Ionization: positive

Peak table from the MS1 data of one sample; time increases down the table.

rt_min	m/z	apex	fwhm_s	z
0.06	112.961	1.5e1	4	-
0.11	139.965	1.1e1	3	-
0.11	241.892	1.0e1	4	-
0.11	135.947	9.1e0	3	-
0.12	186.964	2.4e1	4	-
0.16	111.026	1.1e1	3	-
0.17	145.935	3.1e1	6	-
0.18	111.977	1.0e1	5	-
0.19	139.968	1.1e1	8	-
0.19	102.014	9.1e0	3	-
0.20	130.013	1.1e1	5	-
0.22	158.006	1.6e1	15	-
0.23	182.979	1.2e1	3	-
0.25	114.975	1.1e1	3	-
0.27	117.939	2.4e1	12	-
0.33	145.934	2.9e1	10	-
0.33	118.946	1.4e1	10	-
0.36	142.966	1.2e1	3	-
0.40	112.963	1.1e1	6	-
0.43	118.943	1.2e1	5	-
0.46	102.016	1.4e1	8	-
0.48	117.940	2.7e1	14	-
0.49	112.960	1.4e1	3	-
0.52	102.017	9.1e0	11	-
0.52	145.941	2.5e1	7	-
0.53	135.950	1.2e1	5	-
0.54	114.971	1.5e1	9	-
0.55	145.935	2.9e1	10	-
0.55	258.894	1.3e1	5	-
0.56	143.964	2.4e1	24	-
0.57	111.027	1.2e1	3	-
0.58	158.008	1.9e1	8	-
0.61	118.949	1.5e1	5	-
0.62	145.940	2.7e1	6	-
0.62	111.027	1.0e1	2	-
0.63	142.968	1.3e1	5	-
0.63	182.971	1.0e1	3	-
0.66	118.945	1.0e1	5	-
0.68	146.168	4.2e1	3	-
0.69	130.023	2.1e1	4	-
0.69	102.027	1.1e1	4	-
0.70	441.879	5.3e1	2	-
0.70	215.919	5.0e1	3	-
0.70	644.860	4.5e1	3	-
0.70	300.906	4.1e1	3	-
0.70	445.836	3.4e1	4	-
0.70	557.857	3.1e1	4	-
0.70	185.969	3.1e1	2	-
0.70	152.042	2.9e1	4	-
0.70	611.896	2.4e1	3	-
0.70	133.002	2.4e1	3	-
0.70	614.872	2.3e1	4	-
0.70	475.781	1.7e1	5	-
0.70	582.892	1.4e1	3	-
0.70	583.903	1.2e1	3	-
0.71	525.911	4.5e1	3	-
0.71	555.860	3.9e1	3	-
0.71	327.900	3.9e1	4	-
0.71	129.027	3.7e1	3	-
0.71	450.908	3.6e1	3	-
0.71	117.950	3.3e1	4	-
0.71	149.959	3.0e1	3	-
0.71	301.907	3.0e1	4	-
0.71	785.811	2.2e1	3	-
0.71	110.265	1.7e1	3	-
0.71	203.978	1.5e1	4	-
0.71	754.870	1.4e1	4	-
0.71	683.822	1.1e1	3	-
0.72	100.027	4.5e1	4	-
0.72	105.007	2.6e1	4	-
0.72	369.881	1.5e1	3	-
0.72	105.965	1.4e1	4	-
0.73	701.806	2.9e1	3	-
0.73	156.021	1.9e1	4	-
0.73	308.897	1.1e1	3	-
0.77	1536.301	4.7e1	3	-
0.78	714.663	4.8e1	3	-
0.79	1462.315	5.1e1	2	-
0.79	1456.306	4.4e1	2	-
0.79	1638.237	3.7e1	3	-
0.79	1115.480	4.8e1	3	-
0.79	1202.433	4.8e1	3	-
0.79	1246.419	3.5e1	3	-
0.84	329.010	2.2e1	3	-
0.84	744.713	2.1e1	3	-
0.85	120.068	5.0e1	3	-
0.85	366.886	9.1e0	3	-
0.87	118.090	3.5e1	4	-
0.87	320.967	1.4e1	4	-
0.90	249.040	4.6e1	4	-
0.90	391.960	1.9e1	2	-
0.90	131.057	1.3e1	2	-
0.93	503.211	4.6e1	6	-
0.93	1407.944	3.2e1	2	-
0.94	666.182	5.2e1	3	-
0.94	677.187	5.0e1	3	-
0.94	134.049	4.8e1	7	-
0.94	945.286	3.1e1	2	-
0.94	1751.074	3.1e1	3	-
0.94	101.025	1.5e1	5	-
